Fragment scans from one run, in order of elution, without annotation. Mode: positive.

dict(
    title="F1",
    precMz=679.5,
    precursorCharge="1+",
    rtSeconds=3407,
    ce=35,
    peaks=[(251.1, 7), (295.3, 7), (325.3, 7), (327.4, 11), (333.4, 8), (401.0, 8), (435.5, 10), (441.1, 7), (461.5, 11), (491.2, 12), (492.4, 7), (503.5, 12), (505.6, 12), (507.4, 8), (516.6, 10), (521.5, 9), (525.5, 7), (549.3, 11), (563.3, 12), (567.3, 13), (581.6, 10), (585.6, 12), (591.4, 15), (594.3, 9), (605.5, 15), (617.5, 21), (619.5, 19), (621.6, 9), (623.4, 17), (633.4, 20), (635.4, 17), (643.6, 13), (645.0, 9), (660.7, 17), (661.5, 100), (662.5, 11)]
)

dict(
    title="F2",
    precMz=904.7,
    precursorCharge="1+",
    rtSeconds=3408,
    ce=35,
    peaks=[(288.7, 4), (293.1, 4), (347.0, 6), (348.2, 4), (404.8, 8), (407.4, 7), (462.6, 6), (465.1, 7), (483.1, 4), (533.6, 6), (559.7, 5), (575.3, 4), (593.6, 5), (597.9, 5), (599.7, 4), (625.2, 7), (626.2, 10), (627.2, 7), (642.9, 6), (672.7, 7), (696.1, 4), (719.3, 5), (774.7, 5), (803.9, 5), (813.6, 4), (818.6, 7), (819.4, 8), (830.8, 5), (836.4, 4), (843.9, 12), (845.0, 8), (858.1, 11), (868.9, 6), (885.9, 21), (887.1, 100), (888.1, 10)]
)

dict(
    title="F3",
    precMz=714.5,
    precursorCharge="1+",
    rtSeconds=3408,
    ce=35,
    peaks=[(317.5, 8), (330.8, 4), (364.9, 5), (385.6, 4), (417.0, 6), (433.4, 5), (435.3, 6), (441.8, 8), (457.2, 19), (458.4, 4), (459.4, 9), (469.7, 6), (528.6, 9), (557.6, 5), (568.4, 4), (572.2, 5), (599.6, 56), (613.8, 7), (625.7, 7), (626.8, 4), (629.9, 9), (639.5, 5), (640.5, 4), (651.4, 6), (653.6, 8), (654.7, 13), (655.6, 20), (656.6, 14), (668.8, 6), (669.6, 10), (677.5, 12), (679.4, 4), (695.6, 56), (696.7, 81), (697.4, 100), (698.2, 4)]
)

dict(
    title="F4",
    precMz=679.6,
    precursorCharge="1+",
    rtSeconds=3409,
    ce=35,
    peaks=[(271.2, 10), (391.5, 9), (423.4, 12), (447.3, 22), (463.4, 10), (475.7, 11), (489.1, 13), (503.2, 11), (509.5, 15), (547.8, 14), (557.5, 12), (559.4, 15), (567.6, 8), (587.3, 11), (589.2, 10), (590.5, 14), (591.5, 14), (603.8, 9), (605.5, 14), (615.7, 11), (617.5, 23), (618.6, 14), (619.5, 20), (620.5, 17), (631.6, 21), (633.4, 28), (634.7, 12), (642.7, 8), (643.5, 15), (644.4, 8), (645.6, 9), (659.6, 30), (660.6, 36), (661.4, 100), (662.4, 47), (677.7, 9)]
)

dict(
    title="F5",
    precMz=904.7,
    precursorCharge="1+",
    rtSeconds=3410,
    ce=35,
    peaks=[(289.0, 10), (465.1, 10), (520.5, 13), (589.4, 9), (594.6, 10), (602.5, 10), (605.6, 9), (615.6, 8), (620.7, 11), (625.4, 22), (626.5, 9), (642.7, 13), (647.5, 13), (658.2, 10), (673.2, 12), (715.6, 9), (723.9, 11), (731.1, 10), (742.4, 11), (743.6, 10), (785.2, 16), (816.7, 9), (819.3, 10), (823.3, 11), (827.9, 9), (830.4, 14), (840.7, 10), (844.7, 15), (846.9, 12), (858.3, 21), (860.6, 20), (868.4, 10), (884.1, 10), (885.9, 38), (886.7, 78), (887.4, 100)]
)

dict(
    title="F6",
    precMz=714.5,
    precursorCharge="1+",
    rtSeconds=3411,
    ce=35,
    peaks=[(269.1, 5), (363.5, 6), (373.4, 5), (383.1, 5), (404.1, 5), (419.4, 5), (427.1, 5), (431.8, 6), (436.1, 5), (441.9, 8), (448.5, 7), (455.5, 6), (457.4, 15), (459.4, 10), (460.5, 6), (471.0, 6), (523.8, 5), (569.1, 5), (599.5, 47), (601.7, 9), (615.6, 5), (616.2, 6), (625.6, 12), (639.9, 5), (651.6, 7), (654.0, 6), (655.6, 34), (656.5, 15), (668.0, 11), (669.6, 17), (678.4, 7), (679.5, 8), (686.0, 7), (695.6, 48), (696.7, 69), (697.5, 100)]
)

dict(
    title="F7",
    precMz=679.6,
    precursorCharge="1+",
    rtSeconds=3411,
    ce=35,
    peaks=[(347.3, 18), (367.2, 16), (376.5, 11), (403.2, 12), (405.5, 14), (421.4, 19), (425.0, 15), (429.4, 13), (433.4, 12), (447.5, 11), (462.6, 17), (521.6, 15), (547.5, 11), (548.8, 13), (549.5, 21), (575.5, 12), (589.7, 18), (591.3, 14), (594.2, 18), (601.8, 14), (603.5, 19), (605.6, 28), (617.4, 61), (619.5, 21), (622.5, 14), (631.5, 26), (632.4, 16), (633.5, 39), (634.5, 19), (643.1, 14), (647.6, 11), (659.5, 32), (660.6, 61), (661.6, 100), (662.6, 37), (663.6, 11)]
)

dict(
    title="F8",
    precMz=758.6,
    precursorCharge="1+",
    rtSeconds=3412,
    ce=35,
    peaks=[(281.2, 67), (333.4, 25), (340.9, 19), (344.3, 19), (415.0, 24), (447.3, 16), (465.6, 20), (472.4, 18), (477.6, 19), (478.4, 18), (501.6, 26), (502.7, 47), (519.5, 21), (549.3, 18), (557.4, 24), (571.2, 20), (600.6, 42), (625.5, 19), (627.8, 29), (644.4, 25), (645.7, 25), (657.9, 23), (669.6, 73), (670.5, 47), (673.6, 27), (695.7, 36), (696.9, 36), (697.7, 30), (698.6, 59), (699.6, 38), (700.5, 48), (713.5, 31), (722.7, 16), (739.7, 100), (740.8, 94), (742.0, 41)]
)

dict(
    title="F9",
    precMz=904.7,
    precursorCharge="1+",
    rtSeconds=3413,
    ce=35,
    peaks=[(291.1, 9), (346.8, 8), (349.1, 16), (404.6, 15), (477.4, 10), (531.6, 15), (570.5, 10), (592.5, 10), (594.5, 10), (601.6, 11), (607.2, 15), (622.6, 9), (625.2, 20), (627.1, 9), (630.6, 9), (633.6, 13), (647.5, 19), (672.9, 9), (689.6, 10), (697.5, 8), (715.7, 13), (770.6, 10), (816.7, 8), (819.0, 15), (823.9, 15), (830.0, 16), (836.2, 16), (841.3, 13), (844.8, 30), (846.6, 10), (858.3, 11), (869.7, 21), (877.5, 18), (885.7, 16), (886.6, 61), (887.3, 100)]
)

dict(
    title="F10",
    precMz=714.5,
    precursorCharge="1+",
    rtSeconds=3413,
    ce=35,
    peaks=[(373.6, 6), (383.2, 7), (405.3, 6), (408.5, 7), (439.5, 6), (441.6, 8), (443.6, 8), (457.0, 8), (459.5, 11), (481.7, 6), (487.4, 6), (510.9, 7), (513.8, 5), (540.3, 9), (559.0, 7), (599.6, 42), (614.6, 5), (615.8, 7), (627.5, 6), (629.7, 6), (640.4, 9), (651.0, 15), (651.9, 6), (652.7, 10), (653.6, 22), (654.6, 14), (655.8, 42), (656.9, 18), (667.7, 13), (679.6, 9), (681.6, 7), (683.5, 6), (695.6, 51), (696.6, 69), (697.3, 100), (698.6, 18)]
)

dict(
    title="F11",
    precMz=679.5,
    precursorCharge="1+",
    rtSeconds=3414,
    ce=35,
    peaks=[(393.5, 11), (401.1, 12), (421.6, 14), (425.5, 14), (433.4, 15), (447.4, 24), (461.3, 16), (464.4, 14), (489.4, 21), (491.6, 12), (505.6, 17), (507.4, 15), (547.5, 11), (548.4, 12), (549.4, 19), (574.9, 14), (575.7, 15), (589.7, 21), (604.4, 13), (605.4, 15), (615.2, 14), (617.5, 30), (618.6, 16), (619.5, 37), (631.4, 25), (632.6, 24), (633.5, 22), (634.7, 17), (643.0, 13), (647.8, 12), (659.5, 60), (660.5, 52), (661.5, 100), (662.5, 34), (664.1, 13), (677.7, 29)]
)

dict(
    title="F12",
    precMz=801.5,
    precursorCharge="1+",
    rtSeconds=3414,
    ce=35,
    peaks=[(521.4, 100), (522.5, 2), (755.6, 1), (783.7, 2)]
)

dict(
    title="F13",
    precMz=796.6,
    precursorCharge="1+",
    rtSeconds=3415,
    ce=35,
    peaks=[(287.1, 11), (295.2, 9), (337.1, 9), (405.1, 16), (457.2, 11), (458.3, 6), (513.5, 7), (516.4, 23), (519.4, 16), (539.4, 9), (540.4, 24), (556.8, 7), (564.6, 8), (617.6, 9), (627.7, 9), (635.5, 27), (649.6, 7), (654.5, 10), (655.6, 17), (656.4, 8), (659.8, 6), (660.8, 8), (698.3, 12), (709.6, 10), (728.6, 25), (733.5, 7), (736.5, 8), (737.4, 100), (738.6, 8), (750.4, 42), (751.5, 8), (752.7, 8), (753.4, 22), (777.9, 12), (778.6, 44), (792.4, 11)]
)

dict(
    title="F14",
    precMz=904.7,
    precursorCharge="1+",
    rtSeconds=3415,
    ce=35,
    peaks=[(282.2, 2), (287.1, 4), (523.0, 3), (564.1, 1), (624.6, 1), (632.0, 3), (633.0, 3), (700.6, 4), (701.8, 2), (742.6, 2), (756.7, 2), (758.7, 2), (767.8, 14), (768.7, 34), (772.5, 1), (788.5, 1), (818.4, 2), (819.5, 8), (820.7, 2), (834.0, 1), (835.0, 3), (835.6, 10), (836.3, 100), (837.3, 1), (842.9, 1), (857.6, 3), (858.3, 23), (861.4, 1), (863.0, 1), (870.8, 2), (877.2, 3), (881.0, 1), (886.0, 5), (887.0, 5), (888.0, 3), (904.6, 1)]
)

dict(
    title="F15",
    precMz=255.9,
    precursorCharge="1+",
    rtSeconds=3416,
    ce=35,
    peaks=[(215.0, 100), (216.0, 1), (232.7, 4)]
)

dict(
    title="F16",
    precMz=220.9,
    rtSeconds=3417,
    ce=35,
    peaks=[(90.9, 100), (161.1, 2), (175.1, 6), (176.2, 1), (177.0, 5), (178.1, 2), (179.2, 3), (180.1, 2), (190.6, 1), (192.0, 1), (193.1, 2), (200.2, 5), (203.2, 3), (204.2, 2), (208.8, 2), (209.5, 1), (211.9, 1), (221.0, 1)]
)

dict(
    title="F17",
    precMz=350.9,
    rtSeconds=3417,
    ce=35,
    peaks=[(215.1, 11), (221.0, 9), (283.0, 100), (293.2, 1), (299.8, 3), (300.6, 3), (305.1, 1), (306.9, 1), (309.2, 2), (310.1, 1), (323.4, 2), (328.3, 2), (329.8, 2), (330.5, 1), (332.2, 1), (333.3, 2), (338.7, 2), (341.4, 1)]
)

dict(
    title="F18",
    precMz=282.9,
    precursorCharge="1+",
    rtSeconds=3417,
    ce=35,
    peaks=[(134.2, 47), (135.2, 8), (149.3, 8), (150.0, 4), (151.2, 4), (153.1, 4), (198.3, 4), (210.3, 6), (211.3, 14), (212.2, 5), (214.9, 50), (223.0, 12), (224.2, 5), (225.3, 6), (226.2, 5), (237.2, 8), (238.4, 7), (239.2, 8), (240.2, 8), (241.2, 19), (242.0, 100), (247.3, 27), (248.4, 6), (253.2, 5), (254.2, 13), (255.2, 8), (259.5, 16), (262.3, 23), (264.3, 14), (265.3, 52), (266.2, 13), (267.1, 8), (270.8, 14), (271.5, 14), (273.6, 4), (279.7, 5)]
)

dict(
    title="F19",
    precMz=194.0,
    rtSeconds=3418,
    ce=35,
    peaks=[(135.1, 5), (151.2, 1), (152.9, 100), (170.8, 2), (172.9, 2), (173.6, 1), (175.2, 2), (176.1, 4), (177.2, 1), (181.9, 3)]
)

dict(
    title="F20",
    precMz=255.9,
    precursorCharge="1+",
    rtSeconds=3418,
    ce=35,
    peaks=[(215.0, 100), (215.9, 3), (232.7, 5), (233.9, 1), (235.8, 1), (244.2, 1), (256.2, 1)]
)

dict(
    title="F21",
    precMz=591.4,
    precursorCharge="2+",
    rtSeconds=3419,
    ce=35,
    peaks=[(270.5, 3), (271.4, 2), (445.2, 23), (446.2, 100), (447.1, 94), (448.0, 20)]
)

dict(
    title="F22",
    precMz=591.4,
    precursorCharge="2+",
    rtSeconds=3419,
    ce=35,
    peaks=[(269.9, 2), (270.9, 4), (445.4, 52), (446.2, 100), (447.1, 79), (448.0, 13)]
)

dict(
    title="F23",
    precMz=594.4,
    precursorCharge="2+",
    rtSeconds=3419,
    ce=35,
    peaks=[(271.0, 3), (271.9, 1), (446.3, 34), (447.2, 100), (447.9, 30), (448.5, 18), (449.5, 1)]
)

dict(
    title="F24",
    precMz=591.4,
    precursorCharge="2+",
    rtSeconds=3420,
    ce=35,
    peaks=[(269.8, 1), (270.9, 3), (271.7, 1), (445.7, 23), (446.7, 100), (447.5, 85), (448.5, 13)]
)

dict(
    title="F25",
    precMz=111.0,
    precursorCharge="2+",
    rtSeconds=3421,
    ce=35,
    peaks=[(90.6, 100), (99.4, 44), (111.1, 2)]
)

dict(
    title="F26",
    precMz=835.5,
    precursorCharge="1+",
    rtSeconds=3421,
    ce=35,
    peaks=[(283.1, 23), (317.3, 15), (429.1, 14), (446.5, 12), (453.2, 18), (478.5, 22), (527.8, 18), (531.5, 14), (536.6, 14), (554.5, 20), (555.4, 14), (575.6, 73), (578.4, 21), (579.4, 22), (590.3, 18), (597.1, 19), (605.5, 16), (693.9, 22), (695.9, 20), (697.9, 17), (707.9, 13), (724.8, 20), (737.5, 25), (755.8, 20), (758.0, 24), (767.4, 20), (772.3, 16), (775.5, 26), (776.3, 17), (789.3, 100), (803.4, 20), (812.2, 50), (815.4, 31), (817.0, 64), (817.7, 54), (825.9, 13)]
)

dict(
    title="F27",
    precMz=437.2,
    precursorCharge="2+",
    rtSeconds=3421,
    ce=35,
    peaks=[(211.0, 2), (239.0, 2), (263.1, 2), (281.1, 17), (295.0, 1), (299.1, 100), (309.4, 3), (316.8, 39), (319.4, 1), (339.9, 4), (390.9, 3), (392.1, 3), (395.1, 1), (396.1, 3), (402.4, 2), (409.1, 4), (413.0, 2), (414.0, 20), (416.2, 1), (419.2, 2), (427.7, 2), (428.5, 4), (533.5, 1), (575.5, 92), (576.5, 2), (592.4, 1), (611.3, 5), (635.3, 2), (777.4, 3)]
)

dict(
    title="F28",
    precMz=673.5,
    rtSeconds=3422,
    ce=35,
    peaks=[(269.9, 3), (317.8, 2), (333.3, 3), (335.0, 2), (353.2, 2), (354.1, 4), (435.1, 3), (435.8, 2), (444.1, 4), (445.2, 3), (525.8, 12), (526.8, 52), (527.6, 88), (528.6, 100), (529.6, 23), (530.4, 7), (531.2, 7), (532.5, 2), (533.8, 2), (561.4, 4), (568.0, 3), (574.9, 9), (575.6, 61), (576.5, 2), (601.5, 2), (602.4, 4), (606.1, 2), (615.4, 3), (627.3, 4), (635.3, 2), (649.5, 2), (650.6, 5), (653.3, 3), (655.2, 11), (657.8, 3), (664.0, 5)]
)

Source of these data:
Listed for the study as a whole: Medicago truncatula, blank sample
MS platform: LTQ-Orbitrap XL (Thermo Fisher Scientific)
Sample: cultivar: Jemalong A17; tissue: shoot; treatment: 13C-labeled
Title: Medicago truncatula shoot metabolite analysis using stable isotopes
